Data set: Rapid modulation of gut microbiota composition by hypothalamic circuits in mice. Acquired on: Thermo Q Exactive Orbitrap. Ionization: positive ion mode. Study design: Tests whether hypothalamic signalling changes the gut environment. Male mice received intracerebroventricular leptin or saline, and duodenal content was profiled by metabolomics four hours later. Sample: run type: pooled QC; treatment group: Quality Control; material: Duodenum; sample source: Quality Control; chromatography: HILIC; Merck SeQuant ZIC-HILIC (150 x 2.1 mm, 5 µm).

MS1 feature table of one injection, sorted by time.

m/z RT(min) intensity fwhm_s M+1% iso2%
174.112 7.15 7.4e4 33 - -
162.112 7.15 6.7e4 17 - -
127.050 7.15 6.3e4 79 - -
153.102 7.15 6.0e4 69 - -
227.175 7.15 5.5e4 13 - -
355.340 7.15 3.8e4 26 - -
441.307 7.21 9.2e5 20 25 -
330.228 7.21 9.2e4 17 - -
836.543 7.26 4.7e5 10 53 -
247.165 7.26 3.7e5 13 - -
158.096 7.26 3.6e5 13 - -
230.138 7.26 3.3e5 17 - -
170.096 7.26 3.0e5 10 - -
264.126 7.26 2.5e5 13 - -
288.191 7.26 1.7e5 13 - -
515.282 7.26 9.2e4 13 - -
473.279 7.26 7.9e4 16 - -
800.579 7.26 7.5e4 13 - -
118.123 7.32 9.5e5 23 - -
514.160 7.32 9.0e5 13 - -
350.101 7.32 7.6e5 13 - -
812.543 7.32 7.3e5 13 - -
220.108 7.32 6.8e5 10 - -
475.291 7.32 5.1e5 13 - -
174.149 7.32 3.4e5 16 - -
814.555 7.32 1.9e5 10 - -
362.199 7.32 1.5e5 13 - -
170.092 7.32 7.8e4 20 - -
263.139 7.32 6.7e4 33 - -
428.214 7.32 6.6e4 16 - -
68.050 7.32 5.1e4 39 - -
171.113 7.32 5.1e4 16 - -
89.071 7.32 4.9e4 36 - -
102.066 7.37 1.3e6 36 - -
138.043 7.37 1.3e6 13 - -
378.238 7.37 7.9e5 13 - -
99.092 7.37 1.8e5 16 - -
400.219 7.37 9.6e4 13 - -
122.060 7.37 7.1e4 53 - -
131.118 7.37 5.7e4 72 - -
